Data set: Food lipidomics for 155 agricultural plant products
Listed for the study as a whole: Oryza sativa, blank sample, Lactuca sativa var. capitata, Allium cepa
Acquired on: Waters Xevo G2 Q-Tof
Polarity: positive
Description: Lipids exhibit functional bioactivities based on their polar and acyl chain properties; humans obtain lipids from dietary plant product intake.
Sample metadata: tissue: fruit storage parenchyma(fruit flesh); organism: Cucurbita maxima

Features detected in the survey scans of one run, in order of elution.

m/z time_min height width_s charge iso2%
690.498 2.96 5.1e2 2 - -
167.034 2.96 4.6e2 5 - -
150.030 2.96 4.4e2 2 - -
688.467 2.96 2.7e2 2 - -
689.485 2.97 3.5e2 2 - -
359.312 2.97 6.6e2 3 - -
446.375 2.97 4.9e2 2 - -
341.289 2.97 4.1e2 2 - -
795.507 2.97 3.4e2 2 - -
197.000 2.97 3.3e2 2 - -
693.448 2.97 2.8e2 3 - -
445.362 2.98 3.9e2 2 - -
129.104 2.98 3.3e2 1 - -
806.549 2.98 3.0e2 5 - -
147.934 2.98 7.9e2 2 - -
167.039 2.98 6.3e2 3 - -
794.541 2.98 2.8e2 4 - -
585.421 2.99 1.1e3 5 - -
715.515 2.99 2.5e2 4 - -
171.139 3.02 4.0e2 7 - -
191.069 3.03 4.0e2 4 - -
207.163 3.03 3.2e2 8 - -
603.420 3.04 7.9e2 8 - -
568.417 3.04 3.7e2 8 - -
567.423 3.06 7.2e2 8 - -
171.153 3.06 3.9e2 15 - -
221.152 3.06 2.9e2 7 - -
188.959 3.08 7.2e2 9 - -
449.335 3.10 9.3e2 7 - -
261.145 3.10 4.4e2 9 - -
422.328 3.10 3.2e2 10 - -
788.542 3.11 1.1e3 5 1 15
583.406 3.11 7.8e2 4 - -
286.197 3.11 7.2e2 4 - -
191.076 3.11 5.5e2 6 - -
775.532 3.11 4.1e2 4 - -
770.545 3.11 2.8e2 4 - -
436.345 3.11 2.5e2 8 - -
613.389 3.11 2.4e2 6 - -
436.336 3.13 4.4e2 8 - -
129.104 3.13 3.0e2 6 - -
575.430 3.14 8.4e2 7 - -
712.492 3.14 7.8e2 10 - -
413.372 3.14 5.2e2 4 - -
671.442 3.14 2.9e2 4 - -
826.557 3.15 4.3e2 6 - -
798.558 3.16 8.1e2 2 - -
338.341 3.16 4.2e2 4 - -
207.167 3.16 2.8e2 5 - -
372.325 3.17 5.0e2 5 - -
568.428 3.17 2.4e2 3 - -
139.045 3.18 5.5e2 2 - -
170.132 3.19 4.6e2 4 - -
714.494 3.19 3.5e2 4 - -
393.292 3.19 6.1e2 3 - -
431.304 3.19 4.3e2 2 - -
149.933 3.19 9.8e2 4 - -
413.262 3.19 8.1e2 2 - -
664.519 3.19 5.4e2 1 - -
372.319 3.19 3.2e2 2 - -
858.528 3.19 2.7e2 3 - -
826.604 3.20 6.1e2 2 - -
147.068 3.20 3.6e2 2 - -
861.458 3.20 2.8e2 2 - -
586.415 3.20 8.8e2 2 - -
872.528 3.20 6.1e2 2 - -
690.501 3.20 4.6e2 6 1 -
566.377 3.20 4.4e2 11 - -
855.484 3.20 3.5e2 3 - -
693.451 3.20 3.2e2 2 - -
383.371 3.21 1.0e3 3 - -
857.499 3.21 6.4e2 3 - -
855.510 3.21 4.3e2 3 - -
425.291 3.21 2.3e2 3 - -
190.959 3.21 8.3e2 4 - -
595.473 3.21 4.4e2 2 - -
450.361 3.21 3.1e2 2 - -
422.798 3.21 3.1e2 1 - -
279.103 3.21 2.3e2 3 - -
581.451 3.22 7.4e2 3 - -
827.613 3.22 4.9e2 1 - -
563.428 3.22 8.4e2 2 - -
170.128 3.22 7.1e2 2 - -
280.163 3.22 3.8e2 5 - -
596.475 3.22 3.1e2 2 - -
188.961 3.23 9.3e2 4 - -
756.553 3.23 3.6e2 4 - -
171.151 3.23 3.5e2 21 - -
1160.807 3.23 2.5e2 1 - -
826.586 3.24 6.5e2 9 - -
873.531 3.24 5.3e2 3 - -
695.458 3.24 2.7e2 2 - -
785.557 3.24 5.1e2 2 1 -
1173.848 3.24 7.2e2 2 - -
423.310 3.24 6.0e2 2 - -
566.385 3.24 4.1e2 2 - -
1166.894 3.25 6.7e2 3 - -
1284.655 3.25 1.1e3 2 - -
273.219 3.25 1.0e3 2 - -
256.216 3.25 4.9e2 3 - -
606.468 3.25 4.2e2 4 - -
690.522 3.25 3.4e2 1 - -
449.341 3.25 2.5e2 11 - -
613.388 3.26 9.3e2 4 - -
1172.851 3.26 8.6e2 2 - -
190.957 3.26 6.4e2 2 - -
170.137 3.26 5.5e2 3 - -
785.537 3.26 4.9e2 4 - -
209.084 3.26 4.6e2 5 - -
791.545 3.26 3.5e2 3 - -
796.543 3.26 2.8e2 2 - -
170.122 3.27 7.7e2 5 - -
802.567 3.27 6.9e2 4 - -
589.488 3.27 4.1e2 3 - -
752.538 3.27 2.8e2 3 - -
430.804 3.28 4.9e2 5 - -
790.562 3.29 6.0e2 7 - -
784.555 3.29 3.3e2 4 - -
171.146 3.30 8.5e2 5 - -
738.510 3.30 7.4e2 5 - -
688.480 3.30 7.1e2 7 - -
279.161 3.31 8.9e2 9 - -
690.514 3.33 5.2e2 6 - -
615.402 3.33 3.9e2 7 - -
573.477 3.33 2.5e2 7 - -
756.540 3.35 1.1e3 7 - -
392.294 3.35 7.0e2 12 - -
303.304 3.35 4.8e2 7 - -
775.535 3.35 4.2e2 5 - -
714.498 3.35 3.8e2 8 - -
566.386 3.35 2.8e2 21 - -
190.956 3.38 8.4e2 11 - -
714.511 3.38 6.3e2 10 - -
780.549 3.38 2.9e2 13 - -
170.130 3.40 8.0e2 14 - -
1089.787 3.42 7.5e2 4 - -
784.563 3.42 3.1e2 7 - -
279.155 3.46 9.3e2 5 - -
476.358 3.46 6.1e2 5 - -
712.512 3.46 3.2e2 13 - -
807.542 3.50 8.4e2 4 - -
613.426 3.50 7.4e2 7 - -
826.601 3.50 4.3e2 20 - -
766.520 3.52 8.4e2 13 - -
784.539 3.52 7.5e2 7 - -
399.353 3.56 6.3e2 13 - -
188.960 3.61 7.4e2 24 - -
695.461 3.61 2.4e2 12 - -
598.495 3.67 9.0e2 10 - -
589.489 3.67 8.6e2 9 - -
171.149 3.67 2.5e2 11 - -
567.412 3.67 2.5e2 21 - -
549.408 3.70 3.2e2 19 - -
279.159 3.74 5.5e2 16 - -
553.436 3.74 3.9e2 21 - -
796.568 3.77 1.0e3 9 - -
147.932 3.77 9.6e2 36 - -
806.577 3.77 9.0e2 9 - -
780.350 3.81 1.0e3 13 2 -
1536.095 3.94 9.5e2 8 1 -
1499.061 4.01 8.8e2 10 - -
947.644 4.01 6.8e2 12 - -
788.578 4.01 5.5e2 12 - -
1483.069 4.01 5.4e2 8 - -
1522.091 4.05 1.1e3 10 - -
787.559 4.05 9.8e2 19 - -
391.283 4.05 9.6e2 15 - -
190.960 4.08 6.8e2 25 - -
149.936 4.08 6.8e2 17 - -
602.516 4.08 4.2e2 13 - -
774.588 4.15 8.8e2 9 - -
1499.086 4.19 1.0e3 11 - -
184.073 4.19 7.4e2 11 - -
601.509 4.19 5.9e2 17 - -
759.766 4.22 8.3e2 17 - -
339.284 4.22 7.5e2 14 - -
758.196 4.22 4.9e2 11 - -
890.471 4.22 3.4e2 13 - -
1568.178 4.26 7.6e2 8 1 -
671.451 4.26 2.8e2 19 - -
843.647 4.29 1.1e3 16 - -
785.475 4.29 8.6e2 14 - -
711.474 4.29 6.6e2 20 - -
758.782 4.29 5.3e2 8 - -
392.284 4.29 3.0e2 8 - -
784.448 4.33 8.9e2 16 - -
188.960 4.33 7.4e2 37 - -
785.701 4.33 2.8e2 8 - -
568.424 4.36 9.6e2 13 - -
570.441 4.36 6.1e2 13 - -
1541.159 4.36 4.9e2 20 - -
595.530 4.39 1.1e3 10 - -
1539.145 4.39 6.3e2 12 - -
190.956 4.43 6.2e2 40 - -
570.426 4.43 5.7e2 10 - -
1584.148 4.43 3.5e2 10 - -
759.945 4.43 2.4e2 22 - -
188.955 4.46 7.5e2 22 - -
765.601 4.46 2.7e2 13 - -
1546.147 4.48 5.8e2 14 - -
